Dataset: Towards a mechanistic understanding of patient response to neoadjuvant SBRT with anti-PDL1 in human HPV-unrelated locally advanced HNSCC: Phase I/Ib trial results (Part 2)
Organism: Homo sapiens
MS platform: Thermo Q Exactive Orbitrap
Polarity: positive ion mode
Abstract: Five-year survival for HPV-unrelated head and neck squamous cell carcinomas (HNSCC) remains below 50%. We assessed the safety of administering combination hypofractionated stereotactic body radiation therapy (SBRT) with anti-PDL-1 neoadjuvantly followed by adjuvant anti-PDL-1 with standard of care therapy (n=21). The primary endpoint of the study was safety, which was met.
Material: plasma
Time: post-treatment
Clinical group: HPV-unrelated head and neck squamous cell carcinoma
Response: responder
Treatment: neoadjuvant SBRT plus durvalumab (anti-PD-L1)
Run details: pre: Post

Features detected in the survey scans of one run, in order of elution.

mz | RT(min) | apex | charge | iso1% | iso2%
101.011 | 4.69 | 2.9e4 | - | - | -
367.991 | 4.69 | 2.4e4 | - | - | -
116.082 | 4.69 | 2.2e4 | - | - | -
227.200 | 4.69 | 2.0e4 | - | - | -
163.075 | 4.70 | 2.4e4 | - | - | -
111.080 | 4.70 | 2.3e4 | - | - | -
163.940 | 4.71 | 2.2e4 | - | - | -
213.185 | 4.71 | 1.8e4 | - | - | -
85.040 | 4.71 | 2.2e4 | - | - | -
152.036 | 4.71 | 2.1e4 | - | - | -
198.978 | 4.71 | 2.0e4 | - | - | -
164.002 | 4.71 | 1.7e4 | - | - | -
155.070 | 4.72 | 2.3e4 | - | - | -
128.971 | 4.72 | 2.2e4 | - | - | -
139.039 | 4.72 | 2.1e4 | - | - | -
208.039 | 4.72 | 2.0e4 | - | - | -
241.216 | 4.73 | 1.8e4 | - | - | -
177.956 | 4.73 | 2.8e4 | - | - | -
153.936 | 4.73 | 2.2e4 | - | - | -
106.050 | 4.73 | 2.0e4 | - | - | -
159.006 | 4.73 | 2.0e4 | - | - | -
165.091 | 4.73 | 1.9e4 | - | - | -
101.011 | 4.74 | 2.7e4 | - | - | -
145.980 | 4.74 | 2.0e4 | - | - | -
290.886 | 4.74 | 1.7e4 | - | - | -
84.960 | 4.75 | 1.9e4 | - | - | -
110.522 | 4.75 | 1.2e5 | - | - | -
127.112 | 4.75 | 2.2e4 | - | - | -
173.117 | 4.75 | 1.8e4 | - | - | -
111.080 | 4.77 | 2.4e4 | - | - | -
164.006 | 4.77 | 2.1e4 | - | - | -
269.283 | 4.77 | 2.0e4 | - | - | -
109.022 | 4.78 | 8.9e4 | - | - | -
135.945 | 4.78 | 2.6e4 | - | - | -
278.196 | 4.78 | 2.4e4 | - | - | -
135.102 | 4.78 | 2.1e4 | - | - | -
99.092 | 4.78 | 1.9e4 | - | - | -
116.082 | 4.78 | 1.9e4 | - | - | -
188.100 | 4.79 | 2.0e4 | - | - | -
105.520 | 4.79 | 2.6e4 | - | - | -
